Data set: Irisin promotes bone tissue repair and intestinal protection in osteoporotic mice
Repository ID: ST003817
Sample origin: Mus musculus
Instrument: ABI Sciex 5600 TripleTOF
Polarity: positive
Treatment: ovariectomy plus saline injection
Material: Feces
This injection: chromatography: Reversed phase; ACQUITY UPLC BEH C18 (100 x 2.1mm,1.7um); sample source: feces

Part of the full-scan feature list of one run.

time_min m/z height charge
3.71 297.2215 1.5e6 -
3.71 149.0597 1.3e6 -
3.72 89.0391 1.5e6 -
3.72 265.1546 1.0e6 -
3.73 421.3067 7.7e6 1
3.73 498.2888 6.3e6 1
3.73 308.2222 4.6e6 1
3.73 516.2991 3.8e6 1
3.73 416.3373 3.7e6 -
3.73 462.2685 1.5e6 -
3.73 98.9846 1.3e6 -
3.73 377.2072 1.3e6 -
3.73 155.0469 1.3e6 -
3.74 267.1383 2.9e6 -
3.74 285.1487 1.4e6 -
3.74 310.2376 1.2e6 -
3.74 506.3477 8.9e5 -
3.75 202.1438 3.6e6 1
3.75 314.1389 9.5e5 -
3.77 312.1345 1.4e6 -
3.77 296.1648 1.4e6 -
3.78 255.0653 5.0e6 1
3.78 373.1664 4.3e6 1
3.78 436.2697 3.0e6 1
3.78 239.1280 2.2e6 -
3.78 389.1236 2.1e6 -
3.78 371.1127 1.3e6 -
3.78 486.3220 1.0e6 -
3.79 303.1706 6.1e6 1
3.79 257.1859 2.9e6 -
3.79 387.1078 2.6e6 -
3.79 111.0807 1.3e6 -
3.79 883.4134 1.2e6 1
3.79 138.0913 1.2e6 -
3.79 342.1551 1.2e6 -
3.79 458.3480 1.1e6 -
3.79 442.7121 1.0e6 -
3.79 369.0971 9.6e5 -
3.79 446.2773 9.0e5 -
3.80 241.1437 3.0e6 -
3.80 262.1077 1.9e6 -
3.80 223.1330 9.9e5 -
3.81 350.1503 1.0e6 -
3.83 139.1117 4.2e6 -
3.83 157.1224 3.6e6 -
3.83 399.3223 3.1e6 1
3.83 514.2836 2.6e6 1
3.83 292.2274 2.5e6 -
3.83 320.2434 1.8e6 -
3.83 563.3910 1.6e6 -
3.83 555.3281 1.5e6 1
3.83 257.0810 1.1e6 -
3.83 421.2573 9.7e5 -
3.83 417.2025 8.7e5 -
3.84 225.0152 2.9e6 -
3.84 185.1175 2.0e6 -
3.84 152.0166 1.2e6 -
3.84 203.1278 1.0e6 -
3.84 375.3221 9.5e5 -
3.85 306.2430 2.0e6 -
3.85 328.2483 9.0e5 -
3.86 393.3115 7.3e6 1
3.86 305.1863 1.0e6 -
3.86 319.2383 1.0e6 -
3.86 253.1799 9.3e5 -
3.86 439.1867 9.1e5 -
3.86 232.0970 9.0e5 -
3.88 390.2728 2.8e6 -
3.88 205.5492 2.8e6 -
3.88 372.2620 2.4e6 -
3.88 331.1179 2.0e6 -
3.88 409.3068 1.4e6 -
3.88 271.0966 1.3e6 -
3.88 275.1391 1.2e6 -
3.88 385.0371 1.1e6 -
3.88 253.0861 9.8e5 -
3.88 295.2383 9.2e5 -
3.88 436.2907 9.1e5 -
3.89 381.3113 5.0e6 1
3.89 210.1126 2.7e6 -
3.89 287.0916 2.1e6 -
3.89 470.2291 1.7e6 -
3.89 501.3191 1.3e6 -
3.90 539.3329 3.4e6 1
3.90 257.1750 2.7e6 -
3.90 375.2279 2.7e6 1
3.90 442.2916 1.8e6 -
3.90 400.2698 1.7e6 -
3.90 440.1947 1.2e6 2
3.90 460.2908 1.1e6 -
3.90 451.2807 9.7e5 -
3.91 236.1283 3.6e6 1
3.91 879.3813 1.1e6 1
3.91 102.5358 9.4e5 -
3.92 437.3014 7.9e6 1
3.92 417.2752 2.8e6 -
3.94 219.1744 7.6e6 1
3.94 257.1859 5.2e6 1
3.94 391.2957 1.4e6 -
3.94 459.2844 1.1e6 -
3.94 312.2533 1.0e6 -
3.94 424.2800 8.9e5 -
3.95 407.2907 7.0e6 1
3.95 247.1330 2.2e6 -
3.95 496.2727 2.0e6 -
3.95 193.0860 2.0e6 -
3.95 283.1543 1.1e6 -
3.96 384.2858 4.5e6 1
3.96 494.3111 3.1e6 1
3.96 375.2642 9.0e5 -
3.96 509.3228 8.8e5 -
3.97 397.3065 4.0e6 1
3.97 81.5211 3.0e6 -
3.97 430.2260 1.4e6 -
3.97 433.2452 1.2e6 -
3.97 334.2588 1.0e6 -
3.98 417.3331 4.2e6 1
3.98 362.2326 1.3e6 -
4.00 278.2117 1.5e6 -
4.01 102.0342 9.2e6 -
4.01 419.2906 7.7e6 1
4.01 154.9903 5.1e6 -
4.01 242.1388 4.8e6 1
4.01 448.3056 4.8e6 1
4.01 94.0455 4.2e6 -
4.01 416.2550 3.0e6 -
4.01 345.2175 2.1e6 -
4.01 196.1333 1.6e6 -
4.01 430.2954 1.1e6 -
4.01 97.5148 9.8e5 -
4.02 136.0757 3.0e6 -
4.02 609.3287 2.5e6 -
4.02 190.0862 2.3e6 -
4.02 438.2851 1.5e6 -
4.02 167.0129 1.3e6 -
4.02 309.0871 1.2e6 -
4.03 320.2586 1.4e6 -
4.03 359.2696 1.3e6 1
4.03 425.3019 1.3e6 -
4.03 314.2690 1.2e6 -
4.03 478.2933 9.1e5 -
4.03 378.2649 8.9e5 -
4.03 109.0226 8.8e5 -
4.04 423.2741 1.6e6 -
4.04 379.1687 9.0e5 -
4.05 557.3435 6.5e6 1
4.05 432.2418 4.3e6 -
4.05 421.2700 1.3e6 -
4.05 97.9918 1.3e6 -
4.05 263.2118 1.0e6 -
4.07 254.1905 3.8e6 1
4.07 216.1596 3.7e6 -
4.07 89.5072 3.3e6 -
4.07 242.2115 2.6e6 -
4.07 151.1117 1.5e6 -
4.07 305.2475 1.3e6 -
4.07 883.4128 1.0e6 -
4.08 182.9853 3.7e6 -
4.08 327.2318 3.1e6 1
4.08 363.2531 1.8e6 -
4.08 617.2497 1.2e6 -
4.09 431.3159 8.1e6 1
4.09 202.2166 6.2e6 1
4.09 177.1274 1.9e6 -
4.09 227.1278 1.8e6 -
4.09 449.3263 1.8e6 1
4.09 216.1959 1.2e6 -
4.10 195.1380 9.0e6 1
4.10 135.1169 4.7e6 -
4.10 414.1945 1.3e6 -
4.10 561.3745 1.3e6 -
4.10 241.1799 1.0e6 -
4.11 269.1174 5.0e6 1
4.11 359.2584 2.8e6 1
4.11 253.1436 1.5e6 -
4.11 315.2168 1.1e6 -
4.11 610.3318 9.8e5 -
4.11 495.2891 9.4e5 -
4.11 297.2062 9.1e5 -
4.12 290.2692 7.1e6 1
4.12 464.2840 3.0e6 1
4.12 336.2535 2.6e6 -
4.12 425.2897 1.9e6 -
4.12 480.3083 1.5e6 -
4.12 333.1811 1.4e6 -
4.12 469.3524 1.1e6 -
4.12 611.3443 1.1e6 -
4.12 484.2446 1.1e6 -
4.12 482.2943 1.1e6 -
4.12 341.2478 8.7e5 -
4.14 589.3025 3.0e6 1
4.14 273.0758 2.2e6 -
4.14 523.3383 1.7e6 1
4.14 453.3361 1.6e6 -
4.14 276.1232 1.5e6 -
4.14 527.3331 1.5e6 1
4.14 334.2744 1.0e6 -
4.15 418.2591 2.3e6 -
4.15 331.2477 2.2e6 -
4.15 339.2533 1.3e6 -
